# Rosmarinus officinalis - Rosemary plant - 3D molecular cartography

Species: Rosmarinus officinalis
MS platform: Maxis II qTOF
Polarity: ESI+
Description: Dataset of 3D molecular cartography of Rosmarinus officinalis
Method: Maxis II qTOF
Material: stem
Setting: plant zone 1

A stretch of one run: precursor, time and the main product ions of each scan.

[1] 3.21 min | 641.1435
strong (>30%): 317.0666
medium (5-30%): 612.0901 317.1167 306.1676 302.0436 163.0536

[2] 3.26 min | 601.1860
strong (>30%): 601.1880
medium (5-30%): 571.1957 391.0996 174.0228
weak (<5%): 174.0909

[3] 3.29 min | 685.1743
strong (>30%): 317.0640 302.0390
medium (5-30%): 351.0986 316.8151 285.0472 207.0654
weak (<5%): 479.1051 369.1069 175.0392 119.0493

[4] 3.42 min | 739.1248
strong (>30%): 381.0591
medium (5-30%): 596.4952 571.3248 468.3103 382.0734 382.0400

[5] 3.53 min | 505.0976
strong (>30%): 505.1030 287.0545
medium (5-30%): 288.8768
weak (<5%): 476.5424

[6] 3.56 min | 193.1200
strong (>30%): 193.1199
medium (5-30%): 186.8333 183.0189 163.0410 113.9643

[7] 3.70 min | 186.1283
strong (>30%): 163.1156
medium (5-30%): 186.1284 169.0890 168.0617 145.1067 143.9974 126.1006
weak (<5%): 163.8133

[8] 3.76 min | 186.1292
strong (>30%): 163.1137
medium (5-30%): 186.1275 181.1248 153.9443 148.0887 127.0936 99.0598

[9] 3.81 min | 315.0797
strong (>30%): 163.0374
medium (5-30%): 205.0461 161.0577 145.0279 135.0410 123.0428
weak (<5%): 165.0443 164.0421 163.1445 158.0807

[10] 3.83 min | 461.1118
strong (>30%): 461.1077 301.0701
medium (5-30%): 426.2196 401.0817 349.1716 315.0871 259.1645 215.1485

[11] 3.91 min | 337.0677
strong (>30%): 337.0645
medium (5-30%): 301.1721 301.1342
weak (<5%): 300.8617

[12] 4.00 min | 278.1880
strong (>30%): 278.1851 233.1288
medium (5-30%): 266.9482 243.0195 234.1305 205.1011 203.0807 191.0854 177.0071 109.0689

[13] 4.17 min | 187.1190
strong (>30%): 187.1164
medium (5-30%): 130.8208 111.8518
weak (<5%): 136.3649

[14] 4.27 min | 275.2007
strong (>30%): 275.1997
medium (5-30%): 257.1861 233.1502 229.2023 219.1417 215.1402 207.1350 189.1228 187.1541 157.1052

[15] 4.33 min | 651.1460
strong (>30%): 337.1344 337.0677
medium (5-30%): 621.0936 355.0749 340.1487 339.1559 309.1487

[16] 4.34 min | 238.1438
strong (>30%): 238.1475 178.1216
medium (5-30%): 227.0481 217.0361 215.7967 213.0429 204.0444 189.0217 175.0185 162.0928

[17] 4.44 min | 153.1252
strong (>30%): 153.1254
medium (5-30%): 109.0993 91.0547

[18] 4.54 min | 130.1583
strong (>30%): 130.1609
medium (5-30%): 110.0240 102.0680 85.0398

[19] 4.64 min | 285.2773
strong (>30%): 270.0507 242.0555
medium (5-30%): 271.0728 253.1895 244.7705 243.0536 213.0516 189.1310
weak (<5%): 234.1335 87.9013

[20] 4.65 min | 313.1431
strong (>30%): 313.1418
medium (5-30%): 285.1452 267.8651 199.1071 195.1215 191.0388
weak (<5%): 195.2080

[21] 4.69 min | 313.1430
strong (>30%): 313.1427 285.1451
medium (5-30%): 287.9861 285.1827 284.7867 270.1350 242.0975 236.1125 176.1860 155.0442

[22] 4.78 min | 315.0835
strong (>30%): 315.0869 300.0625
medium (5-30%): 272.0677
weak (<5%): 313.2695 300.0310 271.0532 268.0147 243.0695 127.8502 78.8697

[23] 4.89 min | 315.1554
strong (>30%): 300.0609 272.0773 269.1260

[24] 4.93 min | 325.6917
strong (>30%): 314.1882 302.6747 233.1541
medium (5-30%): 325.6959 323.1893 247.1720 245.0917 237.1340 224.1470 207.0709

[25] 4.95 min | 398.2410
strong (>30%): 398.2384
medium (5-30%): 224.5398 147.0409

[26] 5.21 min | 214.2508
strong (>30%): 203.1240 198.9664 124.2122

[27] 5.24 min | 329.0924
strong (>30%): 313.0727 296.0663 268.0720
medium (5-30%): 314.0767 285.0716 270.0511 242.0532 240.0756 151.0399
weak (<5%): 298.1741

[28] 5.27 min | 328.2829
strong (>30%): 314.0842 296.0710 268.0702
medium (5-30%): 313.0690 270.2324 239.0659 225.0640 213.0110 207.0531 133.0747

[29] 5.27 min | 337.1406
strong (>30%): 337.1409 319.1302
medium (5-30%): 254.1331

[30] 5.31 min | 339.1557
strong (>30%): 307.3270 306.1746 279.2443
medium (5-30%): 221.0470

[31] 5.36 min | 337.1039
strong (>30%): 337.1074
medium (5-30%): 322.0454 319.2651 319.1870 283.1007
weak (<5%): 281.0207 278.2216

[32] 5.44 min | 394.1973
strong (>30%): 353.1713
medium (5-30%): 371.1812 307.1678
weak (<5%): 353.2245

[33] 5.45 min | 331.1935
strong (>30%): 331.1911 285.1856
medium (5-30%): 303.1951 289.1426 267.1742 243.1373 225.1275 215.1064 197.0944 191.1050

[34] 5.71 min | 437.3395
strong (>30%): 437.3357
medium (5-30%): 321.2682 295.2397 253.1957 247.1774 203.1809 201.1653 183.1129 149.1307 119.0863

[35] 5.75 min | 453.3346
strong (>30%): 423.3257 409.3586 314.8622 297.2693 227.1448 215.1812 191.1845 145.0970 133.0978 119.0843

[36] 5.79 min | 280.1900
strong (>30%): 280.1870 224.1230
medium (5-30%): 238.1232 237.1211 206.1131 110.1033 95.0897

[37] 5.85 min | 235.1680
strong (>30%): 235.1658 179.1071
medium (5-30%): 217.2036 212.8398 152.9346

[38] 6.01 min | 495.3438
strong (>30%): 285.1891 169.1022 165.9348

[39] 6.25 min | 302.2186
strong (>30%): 302.2197 232.1426 231.1381 220.1386 219.1387 206.1249 205.1215
medium (5-30%): 246.1563 189.0871 163.0752

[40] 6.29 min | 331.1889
strong (>30%): 331.1932 285.1886 225.1267 215.1062
medium (5-30%): 267.1724 217.1597 217.1275 191.1029 172.0905 169.1019

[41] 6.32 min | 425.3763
strong (>30%): 425.3733 205.1976 191.1762 109.1039
medium (5-30%): 407.3874 219.2064 219.1799 203.1714 201.1740 123.1137

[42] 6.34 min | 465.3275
strong (>30%): 425.2769 376.6777 327.1890 199.1097
medium (5-30%): 419.1660 201.8005

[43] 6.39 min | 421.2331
strong (>30%): 421.2278
medium (5-30%): 375.2476 285.1047 215.0730 199.1434 163.1448 120.9878
weak (<5%): 393.3564 323.1668 286.9606

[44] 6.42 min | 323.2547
strong (>30%): 323.2555
medium (5-30%): 216.8228 195.1657

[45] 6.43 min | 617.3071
strong (>30%): 617.3058 285.1097
medium (5-30%): 372.1921 355.1823 327.1925 309.1696 286.1125 233.2460

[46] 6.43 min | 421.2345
strong (>30%): 421.2296
medium (5-30%): 397.7608 375.2089 286.1024 285.1214 239.1733 137.1321
weak (<5%): 323.1703 322.0241 293.1461

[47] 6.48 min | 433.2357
strong (>30%): 433.2399 405.2378 363.1490 351.1888 351.1591 337.1506 335.1624 321.1474 135.0404
medium (5-30%): 216.1825

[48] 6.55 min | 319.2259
strong (>30%): 319.2233 301.2479 301.2213 259.1665 217.1209 205.1211
medium (5-30%): 202.1000 191.1107 167.1635 111.1173

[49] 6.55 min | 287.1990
strong (>30%): 217.1219 205.1204 191.1035
medium (5-30%): 245.1750 244.1427 231.1408 219.8102 217.1656 179.1081 97.0989

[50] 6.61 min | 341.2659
strong (>30%): 341.2650
medium (5-30%): 205.1607

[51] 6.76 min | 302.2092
strong (>30%): 285.1835
medium (5-30%): 302.2130 285.2198 242.1261 229.1216 217.1234 215.1032 211.1205 191.1046 169.0579

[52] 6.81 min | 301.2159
strong (>30%): 301.2128 219.1364 205.1233
medium (5-30%): 245.1520 231.1342 188.0800 173.0635 163.0731 148.0535 131.0484

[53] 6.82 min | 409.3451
strong (>30%): 409.3419 215.1795 203.1811 201.1665 189.1635
medium (5-30%): 225.1626 223.1535 205.1582 191.1679 159.1125

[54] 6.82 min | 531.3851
strong (>30%): 531.3792
medium (5-30%): 365.7240

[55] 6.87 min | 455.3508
strong (>30%): 437.3429 409.3484 203.1864 201.1633 187.1431
medium (5-30%): 247.1664 199.1451 191.1797 191.1072 175.1437

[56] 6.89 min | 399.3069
strong (>30%): 399.3119
medium (5-30%): 395.9668 273.6317 175.0131
weak (<5%): 91.7179

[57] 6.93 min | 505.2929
strong (>30%): 505.2970 353.1745
medium (5-30%): 499.8873 383.2852 371.1656 354.1831 353.2098 307.1699 241.7508
weak (<5%): 354.0073

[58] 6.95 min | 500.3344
strong (>30%): 285.1847
medium (5-30%): 331.2003 242.1404 229.1385 215.0966 191.1075 135.1190
weak (<5%): 332.6744

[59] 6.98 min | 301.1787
strong (>30%): 301.1765
medium (5-30%): 283.1678 273.1420 255.1672 231.1045 191.1156 189.0845 181.0946 179.0708 109.1042

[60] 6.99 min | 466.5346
strong (>30%): 466.5346
medium (5-30%): 262.2786
